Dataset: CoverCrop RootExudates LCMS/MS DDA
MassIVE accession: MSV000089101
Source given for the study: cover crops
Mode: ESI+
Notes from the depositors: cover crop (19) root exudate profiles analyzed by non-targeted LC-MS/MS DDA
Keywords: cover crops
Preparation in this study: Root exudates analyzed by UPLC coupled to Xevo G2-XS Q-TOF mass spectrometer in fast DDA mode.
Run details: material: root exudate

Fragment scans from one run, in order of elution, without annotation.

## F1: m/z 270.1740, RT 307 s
M/Z,Abundance
114.091,1000
100.114,155
99.083,133
196.168,133
91.058,121
74.028,116
115.117,105
74.023,101
156.108,78
96.083,74
238.219,72
83.084,71
256.076,69
121.105,61
135.082,57
172.107,53
79.052,51
211.082,50
156.099,48
93.073,48
69.071,47
135.087,46
155.087,46
148.128,46
83.091,44
213.165,43
71.091,43
121.098,43
96.077,42
107.088,41
160.113,41
100.099,40

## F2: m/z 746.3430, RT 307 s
M/Z,Abundance
746.350,1000
156.077,114
376.161,94
728.339,78
729.342,33
110.072,26
521.214,13
377.165,13
402.141,7
319.141,6
700.345,5

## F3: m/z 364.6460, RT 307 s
M/Z,Abundance
110.071,1000
156.077,827
133.102,222
180.139,175
146.062,151
105.070,127
203.082,102
91.055,100
118.065,87
136.077,76
107.086,61
120.083,60
81.071,56
157.079,53
93.045,42

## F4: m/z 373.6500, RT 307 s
M/Z,Abundance
156.077,1000
110.072,993
133.102,212
180.139,169
146.061,154
105.070,115
203.082,112
91.055,100
118.065,72
136.077,64
157.079,53
120.080,51
151.112,49
111.076,43
93.045,42

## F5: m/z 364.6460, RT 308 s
M/Z,Abundance
110.071,1000
156.077,830
133.101,184
180.139,171
105.070,139
146.061,128
203.083,99
91.055,83
118.066,79
136.077,61
120.081,53
157.080,52
107.086,48
151.113,41

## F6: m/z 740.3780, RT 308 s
M/Z,Abundance
559.313,1000
292.130,566
146.060,335
560.315,332
129.066,260
268.191,208
473.204,184
147.076,112
541.303,66
293.134,64

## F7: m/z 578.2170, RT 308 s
M/Z,Abundance
156.077,1000
376.162,319
110.073,290
203.080,45
157.086,43

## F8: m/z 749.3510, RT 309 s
M/Z,Abundance
749.359,1000
156.077,65
731.348,55
377.168,24
378.171,21
110.076,11
732.365,11
157.082,11
730.358,10
376.167,8
111.073,8
158.079,7
379.173,5

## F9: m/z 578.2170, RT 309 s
M/Z,Abundance
156.077,1000
376.162,287
110.072,254
203.082,81
260.106,50
341.125,49
377.166,47
560.222,41

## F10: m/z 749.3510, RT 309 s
M/Z,Abundance
749.359,1000
156.077,49
731.349,42
378.170,34
730.340,20
157.078,18
110.072,17
377.162,12
379.168,10
156.087,7
157.088,7
439.144,6
376.168,6
158.082,6
721.371,5
730.370,5

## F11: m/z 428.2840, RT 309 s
M/Z,Abundance
210.149,1000
266.212,971
166.122,222
301.250,198
228.160,143
227.175,128
284.223,112
100.112,106
182.156,99
265.231,86
267.213,80
393.275,68
410.303,60
128.070,55
138.127,54
283.242,51
211.149,47
209.166,44

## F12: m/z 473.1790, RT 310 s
M/Z,Abundance
146.060,1000
118.065,188
147.075,105
129.069,59
130.051,50

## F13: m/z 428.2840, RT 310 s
M/Z,Abundance
210.149,1000
266.212,873
166.123,224
301.250,161
227.177,145
228.159,116
284.222,108
211.153,100
182.153,98
267.215,95
100.112,65
265.227,60
283.238,57
209.166,56
128.071,55
111.046,44
393.267,44
140.074,42

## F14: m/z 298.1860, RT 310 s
M/Z,Abundance
216.139,1000
122.097,367
201.115,307
283.195,100
217.142,85
107.075,53

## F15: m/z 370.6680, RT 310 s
M/Z,Abundance
146.059,1000
118.067,483
130.050,223
114.091,147
136.076,134
147.064,112
134.105,94
133.098,93
72.080,84
84.044,82
222.193,79
136.084,78
182.087,76
151.110,75
120.079,70
93.080,69
72.084,66
107.082,66
84.049,62
91.052,61
240.179,51
170.091,50
119.046,49
208.071,47
147.074,47
182.159,44
260.168,44
121.066,43
222.178,42
149.031,42
265.115,42
353.117,41
157.095,41
109.104,40

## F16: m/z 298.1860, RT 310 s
M/Z,Abundance
216.139,1000
122.097,467
201.116,402
283.193,117
217.144,103
107.074,79

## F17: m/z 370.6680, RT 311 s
M/Z,Abundance
146.060,1000
118.067,489
114.092,236
165.057,208
120.082,186
151.116,172
133.099,145
199.190,141
135.080,131
110.072,130
179.087,114
119.049,100
129.067,97
260.775,97
239.183,90
196.173,88
123.084,85
189.142,85
136.078,84
85.081,83
121.101,83
130.048,83
305.220,83
84.047,82
147.076,82
109.069,81
222.180,81
121.031,77
147.063,77
215.072,76
100.116,73
225.089,72
211.098,71
123.046,70
166.119,69
107.051,67

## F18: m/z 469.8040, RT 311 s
M/Z,Abundance
114.092,1000
268.213,495
228.160,308
268.719,177
210.150,172
341.245,170
220.187,142
324.755,139
196.172,133
227.177,131
245.185,122
436.327,113
435.334,111
439.366,106
276.728,104
212.173,88
323.236,87
209.162,85
325.255,85
326.283,83
322.253,76
115.094,75
155.127,74
213.198,69
454.337,60
182.154,59
325.271,51
309.267,47
211.154,46
132.104,44
275.205,42
277.228,40
331.759,40

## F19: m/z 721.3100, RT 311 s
M/Z,Abundance
311.142,1000
138.092,869
703.321,441
556.242,342
393.181,334
274.120,313
439.198,309
411.192,277
602.257,271
476.181,256
437.183,248
166.087,248
312.148,210
557.246,195
704.307,194
274.135,165
120.063,163
376.150,148
166.095,146
419.155,143
285.164,126
420.155,113
373.154,105
139.096,100
556.261,86
146.061,83
290.119,82
392.169,76
705.307,70
328.170,69
410.192,69
539.215,68
120.069,67
393.166,66
574.262,66
603.260,66

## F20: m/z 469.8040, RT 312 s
M/Z,Abundance
114.092,1000
268.215,484
228.161,459
210.148,201
324.757,185
341.249,179
212.175,169
268.716,165
322.249,118
209.166,91
196.170,86
358.277,85
435.342,84
245.184,83
276.728,80
155.128,74
220.186,73
227.172,70
436.329,69
135.080,63
223.143,59
326.278,58
453.342,57
213.196,56
323.245,56
323.232,55
342.251,55
439.370,55
182.159,54
341.235,52
155.140,51
326.291,47
333.275,42
452.359,42
370.228,42

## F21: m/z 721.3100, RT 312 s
M/Z,Abundance
311.140,1000
721.315,629
138.092,626
274.121,533
393.180,338
166.086,329
602.265,286
704.301,275
437.183,226
703.312,206
393.163,203
557.253,188
376.155,184
439.194,162
419.152,145
312.147,137
411.189,134
419.174,132
703.286,130
183.109,119
556.241,107
603.274,105
439.246,96
274.136,96
675.305,93
273.096,92
290.117,91
703.349,86
291.119,86
602.290,86
538.235,82
292.130,71
273.085,70
275.126,69
539.224,68
476.196,67

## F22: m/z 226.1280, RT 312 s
M/Z,Abundance
196.113,1000
210.128,622
211.135,605
157.091,223
211.144,147
212.140,142
182.098,117
170.095,93
197.116,85
171.103,70
156.077,69
184.115,68
170.106,55
168.081,54
144.082,53
158.095,49

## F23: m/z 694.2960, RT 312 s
M/Z,Abundance
138.093,1000
247.112,495
311.143,470
166.086,418
265.120,289
412.190,233
392.159,192
529.244,175
285.159,168
394.183,167
337.160,140
392.141,136
120.068,131
410.175,127
264.103,125
263.106,118
547.260,117
365.154,112
676.294,112
139.097,112
694.292,107
146.059,104
575.247,95
472.203,94
384.179,91
384.198,91
575.264,87
547.280,86
265.131,80
366.166,75
677.295,73
575.290,72
394.166,69
219.121,68
576.266,67
413.193,64

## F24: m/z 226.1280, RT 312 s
M/Z,Abundance
196.113,1000
210.129,802
211.135,650
157.087,159
197.117,120
171.104,95
170.093,92
144.082,77
182.105,67
184.109,65
183.109,61
182.095,56
156.083,55
212.139,43

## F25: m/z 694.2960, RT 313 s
M/Z,Abundance
138.093,1000
247.108,478
311.141,465
166.085,424
265.121,304
392.148,241
366.171,236
575.260,233
412.201,219
529.244,155
412.178,131
394.182,122
384.197,118
394.167,109
410.170,107
337.165,101
248.107,100
576.253,94
557.245,87
676.300,86
547.255,79
266.136,71
392.166,70
146.058,70
263.103,69
146.065,67
365.155,67
120.066,66
136.077,65
229.097,63
237.139,63
285.169,60
312.148,58
395.186,57
411.169,55
530.235,55

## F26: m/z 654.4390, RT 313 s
M/Z,Abundance
636.471,1000
454.331,701
341.243,484
637.450,418
228.158,369
637.484,314
341.262,267
114.094,260
453.357,184
471.347,155
410.313,135
228.171,129
453.338,124
322.251,124
342.253,121
229.173,120
229.162,115
561.874,115
524.389,109
436.320,101
455.329,88
618.453,83
114.085,80
638.314,69
524.362,62
555.062,60
296.167,58
87.060,57
567.412,56
227.173,53
638.461,51
522.357,50
637.300,50
279.211,50
410.293,49
476.294,47

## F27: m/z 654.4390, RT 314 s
M/Z,Abundance
454.329,1000
341.244,888
636.477,871
637.456,575
523.390,331
358.271,227
637.487,220
228.157,190
455.333,183
228.168,167
453.336,161
342.247,154
340.265,134
646.458,117
227.186,105
524.384,103
636.409,101
184.139,96
410.307,95
114.093,93
636.288,79
638.471,78
440.153,70
638.447,69
227.172,67
399.154,67
466.311,67
435.343,66
410.294,65
373.159,65
469.140,64
579.420,63
524.407,62
228.097,60
340.253,59
519.181,58

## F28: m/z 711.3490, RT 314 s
M/Z,Abundance
265.119,1000
512.276,656
248.167,283
120.082,207
220.171,187
146.061,172
513.280,147
266.122,95

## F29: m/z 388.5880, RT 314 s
M/Z,Abundance
114.092,1000
326.285,216
196.170,210
213.196,176
322.256,175
148.123,160
210.153,156
155.128,152
182.154,134
227.179,108
228.167,103
220.184,94
268.216,79
209.165,71
209.179,70
323.256,65
100.115,60
230.223,52
135.084,52
324.240,48
333.778,47
212.173,43

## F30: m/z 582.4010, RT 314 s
M/Z,Abundance
510.378,1000
114.092,909
341.245,654
453.842,511
573.915,458
228.161,412
510.882,406
453.339,394
454.342,361
437.839,352
397.295,332
268.217,295
574.415,294
324.759,293
210.151,275
453.362,260
227.180,241
381.302,241
444.336,204
325.261,196
501.869,196
548.423,193
517.886,180
340.260,178
501.363,171
573.419,170
381.805,170
322.251,165
396.811,162
509.893,157
574.925,148
438.338,143
509.875,142
268.713,141
467.332,140
517.371,139

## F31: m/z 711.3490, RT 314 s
M/Z,Abundance
265.120,1000
512.277,586
248.165,309
120.082,241
146.059,180
513.279,144
220.170,121
446.192,100
146.065,79
247.110,74
266.124,49
494.264,46

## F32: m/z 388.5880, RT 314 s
M/Z,Abundance
114.092,1000
100.112,150
148.121,124
155.129,115
196.169,112
213.201,95
96.081,92
326.281,79
210.150,72
227.174,68
115.092,68
209.165,67
220.185,65
268.211,65
230.223,54
212.176,53
343.313,52
182.156,49
178.122,44
341.247,43
327.291,42
111.044,42
228.160,41
141.111,41
228.171,41
162.120,40

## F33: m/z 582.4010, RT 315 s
M/Z,Abundance
510.381,1000
114.091,914
210.152,757
341.244,724
228.163,670
453.345,590
444.836,534
381.300,522
453.848,517
324.758,427
227.174,402
509.888,379
573.915,366
453.831,349
438.338,347
510.882,323
268.215,320
268.228,296
396.797,281
437.834,256
397.290,253
227.186,242
445.333,240
389.813,232
564.893,227
454.327,221
437.853,213
340.253,205
446.363,199
516.877,197
241.154,196
517.375,195
331.745,193
511.385,191
325.255,188
341.258,186

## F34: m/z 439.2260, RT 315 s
M/Z,Abundance
89.059,1000
133.086,875
196.177,569
173.144,564
114.089,560
144.073,502
227.181,493
133.079,473
364.241,457
186.151,419
228.162,419
221.140,408
131.072,394
122.060,381
89.065,369
423.808,367
157.051,359
209.164,359
310.755,350
422.253,301
145.099,282
381.214,265
378.305,260
213.195,259
184.142,255
407.292,251
326.274,241
421.347,239
359.293,238
91.064,233
149.096,233
357.099,233

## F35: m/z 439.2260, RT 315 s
M/Z,Abundance
114.092,1000
89.060,463
439.224,328
227.174,244
210.150,242
177.109,224
155.129,213
220.181,184
107.054,177
161.100,166
166.091,161
268.212,157
295.089,154
357.289,148
133.088,146
196.177,141
182.159,139
135.051,134
339.191,134
227.137,132
368.134,132
281.190,130
135.123,128
144.072,128
159.115,128
192.172,123
265.101,121
367.263,121
421.171,116
281.214,114
225.163,112
360.229,112
434.229,110
351.290,107
229.084,105
255.210,105

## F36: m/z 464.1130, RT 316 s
M/Z,Abundance
135.081,1000
221.064,685
206.013,204
174.040,181
189.039,141
107.049,119
136.081,61
222.069,61
156.027,42
128.035,41

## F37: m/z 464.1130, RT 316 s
M/Z,Abundance
135.081,1000
221.064,651
206.013,198
174.044,188
189.032,94
336.265,88
189.042,86
136.085,80
222.067,75
174.034,58
206.022,56
107.047,55
292.069,45
352.091,44
156.024,43
107.053,40

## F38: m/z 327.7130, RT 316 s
M/Z,Abundance
114.091,1000
148.125,176
184.170,110
155.132,81
196.170,69
213.195,63
239.177,53
96.083,43
115.094,40

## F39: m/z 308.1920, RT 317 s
M/Z,Abundance
290.212,1000
291.215,163
262.216,122
179.131,50

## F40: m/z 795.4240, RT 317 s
M/Z,Abundance
795.428,1000
411.224,50
556.275,40
557.282,8
777.426,8
778.422,5
